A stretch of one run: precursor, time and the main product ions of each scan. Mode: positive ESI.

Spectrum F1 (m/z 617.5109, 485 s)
strong (>30%): 369.3517 550.6299 617.5110
medium (5-30%): 383.3363 558.4934
weak (<5%): 147.1181 161.1340 259.2448 298.3493 369.3201 548.8680 558.1697 558.1918 558.5145

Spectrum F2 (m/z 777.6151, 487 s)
strong (>30%): 369.3524 777.6141
medium (5-30%): 59.0626 351.2140 684.2020 688.2038 688.5916 719.5640 736.5885
weak (<5%): 161.1335 184.0745 217.1990 219.2093 233.2273 243.2087 259.2443 287.2744 315.1929 333.2047 359.0330 379.2947 389.3034 429.0883 643.5206 643.5690 653.5522 671.5509 678.6652 684.1663 688.5336 688.6400 688.6881 689.1660 701.5565 736.5541 775.1249

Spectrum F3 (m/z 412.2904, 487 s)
strong (>30%): 339.2845
medium (5-30%): 117.0916 175.0974 395.2669 412.2895
weak (<5%): 195.0127

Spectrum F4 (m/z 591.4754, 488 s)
strong (>30%): 369.3503 478.3843
medium (5-30%): 121.1171 135.1187 223.1300 445.3609 478.3992

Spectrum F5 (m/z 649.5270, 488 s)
strong (>30%): 369.3495 649.5285
medium (5-30%): 59.0620 223.1464 264.2630 292.2337 478.3817 591.4175 591.5058 631.6083
weak (<5%): 161.1367 200.2347 591.4381 591.4827

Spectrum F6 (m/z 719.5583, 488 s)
strong (>30%): 369.3525 666.6185 719.5620
medium (5-30%): 263.2565 311.2949 339.2166 351.2148 370.3643 478.3797 602.5916 603.5854 649.5328 666.4508 666.6703
weak (<5%): 135.1161 161.1313 175.1478 184.0734 203.1756 262.2490 262.2604 264.2791 280.2674 335.2019 585.5765 603.6130 616.1642 621.6060 630.6368 648.6194 649.5543 659.5003 666.3566 666.3830 666.5306 666.7529

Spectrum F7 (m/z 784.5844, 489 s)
strong (>30%): 184.0730 760.5844 784.5919
medium (5-30%): 643.6014
weak (<5%): 185.0751 369.3503 496.3521 619.5889 666.6063 719.5404 719.5654 725.5115 759.5612 782.0460

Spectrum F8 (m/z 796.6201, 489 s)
strong (>30%): 643.6037 760.5882 784.5863 796.6177
medium (5-30%): 184.0725 655.6024
weak (<5%): 601.5107 666.6071 725.5057 760.6456 766.6527 782.0618 784.5097 784.6813

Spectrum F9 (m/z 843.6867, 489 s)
strong (>30%): 764.5876 823.6653
medium (5-30%): 184.0724 640.5991 806.5765
weak (<5%): 185.0750 618.6137 780.6678 784.5970 785.5825 798.6762 823.5529 823.5992

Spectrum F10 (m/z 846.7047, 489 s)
strong (>30%): 823.6666 843.6650
medium (5-30%): 184.0728 764.5918 788.6132
weak (<5%): 185.0774 640.5997 684.6503 780.6743 785.5746 787.5612 798.6932 806.5724 806.6252 842.6603

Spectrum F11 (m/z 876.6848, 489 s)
strong (>30%): 843.6674 846.6535 876.6816
medium (5-30%): 184.0729 787.5612 788.6168 823.6636
weak (<5%): 603.5338 640.5883 641.6005 663.5624 666.6365 669.6569 684.6431 705.6126 759.5703 764.5925 764.6315 780.6707 780.6879 784.6077 787.4409 788.6638 789.6191 798.6830 804.5351 806.5686 816.5999 817.6575 818.6354 818.7166 843.5833 846.4532 846.5435 847.9691 873.7025

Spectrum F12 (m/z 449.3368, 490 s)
strong (>30%): 59.0629 279.0956
medium (5-30%): 149.0228 173.0503 177.0414 195.0165 195.0517 219.0583 219.0927 237.0666 449.3310
weak (<5%): 149.0378 219.0249 219.0446 279.1935

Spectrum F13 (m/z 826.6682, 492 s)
strong (>30%): 184.0731 810.6014 826.6664
medium (5-30%): 669.6143 780.6713
weak (<5%): 264.2664 618.6144 627.5324 751.5402 751.5859 767.5519 767.6111 798.6759 824.0331

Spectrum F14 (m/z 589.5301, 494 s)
strong (>30%): 59.0622 553.4589 576.5354 589.5260
medium (5-30%): 419.3525 475.4125
weak (<5%): 221.1144 419.3332 548.5047 576.3556 576.4488 576.4844 578.8962

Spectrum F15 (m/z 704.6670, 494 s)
strong (>30%): 668.5948 668.6459
medium (5-30%): 337.2729 339.2894 367.3217 369.3522 370.3547 576.5377 629.5463 647.5544 650.6383 664.5721 664.6002 704.6702
weak (<5%): 59.0607 102.1286 147.1134 155.1030 184.0730 214.1218 301.2927 311.2937 317.2210 318.2079 335.2227 336.2236 336.2541 369.3818 553.4559 589.4597 589.5237 608.4077 623.6032 632.6390 644.6105 686.5638

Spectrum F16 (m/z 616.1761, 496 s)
strong (>30%): 569.4364 616.1757
medium (5-30%): 149.0222 250.2494 383.3365 391.2847 557.1557 569.3690
weak (<5%): 167.0326 181.0545 191.0701 191.0869 209.0739 233.1754 264.2644 279.1606 543.1452 557.1852 581.5472 598.5790

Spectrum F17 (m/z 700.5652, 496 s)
strong (>30%): 622.6135 640.6217 669.5403 700.5645
medium (5-30%): 300.2932 332.2209 369.3530 604.5992 658.1691 669.6066 669.6561
weak (<5%): 135.1159 147.1169 217.1975 264.2643 265.2599 266.2608 282.2796 318.2954 331.1987 339.2780 340.3599 367.3333 370.3496 557.1683 569.4356 574.5772 602.5306 616.1685 616.1873 640.5400 640.6808 651.6308 656.1725 668.5698 682.5554

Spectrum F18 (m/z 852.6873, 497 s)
strong (>30%): 842.6628 852.6817
medium (5-30%): 184.0729
weak (<5%): 793.5828 832.5967

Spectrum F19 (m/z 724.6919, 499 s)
strong (>30%): 369.3537 579.5303 698.6035 698.6776 724.6891
medium (5-30%): 59.0623 293.2082 295.2332 367.3365 371.3490 385.3424 595.1686 648.6234 656.1772 657.1729 663.5764 666.6603 688.6208 694.5322 694.5585 698.1731 698.3275 698.5401 698.5687 699.1869 706.5538
weak (<5%): 161.1338 370.3593 383.3336 521.1548 607.3922 612.2053 664.4514 666.6241 694.4943 694.5880

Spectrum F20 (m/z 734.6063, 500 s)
strong (>30%): 184.0734 593.5870 616.1763 734.6025
medium (5-30%): 282.2811 369.3492 579.5346 674.2379 724.5526 724.6086 724.6911
weak (<5%): 161.1339 250.2484 295.2285 319.2287 349.2088 367.3380 381.3606 383.3281 385.3524 591.7030 608.3944 617.1821 617.6021 656.1865 657.1793 664.4667 675.2412 676.2314 676.2532 679.4448 698.5501 717.5219 725.5556

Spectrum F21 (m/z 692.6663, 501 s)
strong (>30%): 590.5880 692.6625
medium (5-30%): 59.0626 236.2362 250.2520 264.2685 369.3527 370.3551 371.3559 572.5739 608.5982
weak (<5%): 238.2510 268.2626 320.3342 324.2206 340.2871 383.3661 401.3355 560.5654 577.5242 608.3771 616.6006 632.1834 633.1813 674.6345

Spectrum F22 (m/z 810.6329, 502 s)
strong (>30%): 184.0726 669.6180
medium (5-30%): 776.6521
weak (<5%): 627.5281 751.5244 808.0181

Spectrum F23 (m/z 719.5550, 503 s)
strong (>30%): 221.1175 259.1687 529.4612 719.5588
medium (5-30%): 147.0432 165.0537 203.1063 277.1816 473.3982
weak (<5%): 135.1180 175.1254 235.1657 287.2680 351.2090 351.2204 369.3545 370.3546 417.3418 502.3611 502.5272 512.3736 529.5236 617.1744 684.6053

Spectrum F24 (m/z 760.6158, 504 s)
strong (>30%): 184.0726 619.6012
medium (5-30%): 529.4614 719.5579
weak (<5%): 185.0763 351.2128 369.3530

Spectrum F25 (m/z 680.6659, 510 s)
strong (>30%): 680.6654
medium (5-30%): 59.0625 264.2690 630.6181 663.4533
weak (<5%): 252.2690 282.2793 369.3518 381.3006 439.2056 495.2657 551.3293 600.6058 603.5325 604.5993 607.3892 612.6069 622.6189 648.6290 662.6449 663.5685 678.4891

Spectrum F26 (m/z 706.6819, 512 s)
strong (>30%): 706.6819
medium (5-30%): 59.0621 616.1760 670.6095 676.6195
weak (<5%): 264.2700 369.3492 370.3516 557.1682 605.6044 612.6093 617.1785 630.6157 648.6242 676.2348 676.5631

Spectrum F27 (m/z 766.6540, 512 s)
strong (>30%): 706.6826 766.6497
medium (5-30%): 467.3765 493.3885 577.5177 630.6194 676.6151 706.5707
weak (<5%): 184.0736 264.2697 282.2819 369.3507 370.3559 581.5449 616.1719 617.1807 670.6033 670.6230 670.6402 706.6007 749.6281

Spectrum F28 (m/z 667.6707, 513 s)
strong (>30%): 339.2900 367.3196 604.6028 605.5487 631.5665 632.5668
medium (5-30%): 264.2675 340.2909 341.3087 368.3234 429.3737 622.6134 649.5746 650.5717 667.6756
weak (<5%): 95.0854 121.1001 135.1165 252.2610 265.2576 282.2780 293.2830 311.2529 311.2964 337.2711 342.3142 369.3518 370.3457 586.5858 623.5519 631.2628 632.5286 640.5792 640.6198 648.6288 665.5947

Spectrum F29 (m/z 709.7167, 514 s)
strong (>30%): 369.3522 698.6078
medium (5-30%): 88.1125 663.5728 709.7088
weak (<5%): 135.1158 147.1161 149.1328 161.1333 175.1470 189.1622 193.1922 201.1629 203.1794 215.1807 229.1957 233.2266 243.2109 247.2402 257.2289 259.2406 261.2568 273.2574 277.2156 287.2717 295.2276 299.2681 313.2926 367.3376 580.5098 604.6116 622.6337 632.5673 632.5915 645.5530 680.5894

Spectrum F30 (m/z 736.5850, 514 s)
strong (>30%): 727.5651
medium (5-30%): 359.2185 369.3520 630.6168 727.6365
weak (<5%): 88.1129 135.1179 147.1155 161.1312 184.0738 233.2235 264.2668 351.2251 367.3375 370.3572 437.3078 617.1809 618.1938 631.6176 648.6297 649.6270 687.5751 701.5677 719.5596 719.5889 722.6083

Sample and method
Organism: Mus musculus
Preparation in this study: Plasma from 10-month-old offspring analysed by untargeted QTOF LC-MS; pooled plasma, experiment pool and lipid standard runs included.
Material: plasma
Time: 10 months
Treatment: maternal Western high-fat diet, no BPA
Title: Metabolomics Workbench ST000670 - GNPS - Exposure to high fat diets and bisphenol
